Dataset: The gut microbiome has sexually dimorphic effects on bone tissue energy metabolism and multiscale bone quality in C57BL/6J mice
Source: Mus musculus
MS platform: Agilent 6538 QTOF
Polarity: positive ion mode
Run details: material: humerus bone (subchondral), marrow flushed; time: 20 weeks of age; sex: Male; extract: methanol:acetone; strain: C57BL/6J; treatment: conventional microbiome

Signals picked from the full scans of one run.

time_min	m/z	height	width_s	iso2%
4.61	104.268	1.4e4	29	-
4.61	745.408	1.3e4	10	-
4.61	104.282	1.3e4	11	-
4.61	106.112	1.1e4	11	-
4.64	250.196	5.5e4	8	-
4.64	104.222	2.6e4	8	-
4.64	104.246	2.2e4	5	-
4.64	104.275	1.7e4	7	-
4.64	400.174	1.5e4	8	-
4.64	206.170	1.1e4	7	-
4.64	141.134	1.0e4	16	-
4.64	384.196	9.4e3	11	-
4.64	160.127	8.6e3	18	-
4.64	343.958	8.2e3	7	-
4.66	162.109	5.1e4	15	-
4.66	207.982	5.0e4	10	-
4.66	294.221	3.8e4	8	-
4.66	348.176	3.8e4	10	-
4.66	176.062	1.9e4	11	-
4.66	222.164	1.5e4	8	-
4.66	200.064	1.0e4	12	-
4.66	316.206	1.0e4	7	-
4.66	209.983	8.7e3	10	-
4.68	192.010	8.2e4	15	-
4.68	392.199	4.9e4	8	-
4.68	345.061	2.7e4	12	-
4.68	304.147	2.1e4	7	-
4.68	361.031	1.9e4	10	-
4.68	338.247	1.2e4	8	-
4.71	176.159	6.0e4	8	-
4.71	310.218	4.2e4	19	-
4.71	266.193	3.4e4	10	-
4.71	288.174	3.1e4	8	-
4.71	376.221	1.5e4	7	-
4.71	242.012	8.2e3	18	-
4.73	436.224	1.7e4	11	-
4.73	134.016	8.3e3	19	-
4.75	267.107	9.8e3	8	-
4.77	176.035	5.8e4	16	-
4.77	139.121	2.3e4	16	-
4.77	748.516	9.5e3	8	-
4.77	137.073	8.6e3	10	-
4.80	192.121	5.0e4	12	-
4.80	114.062	3.1e4	12	-
4.80	792.543	2.3e4	8	-
4.80	188.065	2.2e4	14	-
4.80	329.087	1.8e4	14	-
4.80	790.527	1.2e4	8	-
4.80	184.089	9.5e3	5	-
4.80	814.527	8.5e3	10	-
4.80	724.516	7.6e3	7	-
4.82	132.075	7.3e5	15	-
4.82	136.045	8.9e4	8	-
4.82	332.198	7.4e4	16	-
4.82	285.124	2.8e4	7	-
4.82	764.510	2.0e4	10	-
4.82	788.514	8.1e3	8	-
4.82	172.029	7.9e3	7	-
4.82	786.494	7.9e3	10	-
4.84	154.056	1.2e5	8	-
4.84	170.028	8.7e4	10	-
4.84	768.544	7.6e3	11	-
4.86	120.078	3.3e5	15	-
4.86	136.074	9.4e4	12	-
4.86	103.053	6.0e4	16	-
4.86	123.042	4.7e4	12	-
4.86	165.050	3.8e4	10	-
4.86	805.411	3.0e4	8	-
4.86	414.202	2.9e4	7	-
4.86	789.433	2.3e4	8	-
4.86	119.048	2.1e4	11	-
4.86	166.083	2.0e4	16	-
4.86	107.045	1.7e4	15	-
4.86	208.112	1.6e4	8	-
4.86	118.082	1.3e4	12	-
4.86	203.135	1.0e4	7	-
4.86	131.046	9.3e3	11	-
4.86	113.105	8.4e3	16	-
4.86	420.254	8.3e3	8	-
4.89	376.187	1.8e5	8	-
4.89	387.277	4.7e4	8	-
4.89	406.214	4.0e4	8	-
4.89	354.244	2.6e4	18	-
4.89	392.165	2.2e4	12	-
4.89	378.200	1.9e4	10	-
4.89	182.075	1.6e4	15	-
4.89	147.041	1.4e4	11	-
4.89	414.698	1.3e4	7	-
4.89	226.043	1.1e4	8	-
4.89	288.068	8.8e3	12	-
4.89	133.028	8.3e3	10	-
4.93	100.109	1.2e5	26	-
4.93	172.130	4.4e4	7	-
4.93	192.155	2.9e4	25	-
4.93	398.270	2.0e4	10	-
4.93	169.983	1.9e4	26	-
4.93	192.020	1.7e4	12	-
4.93	347.287	1.2e4	7	-
4.93	317.153	1.1e4	7	-
4.93	356.223	1.0e4	5	-
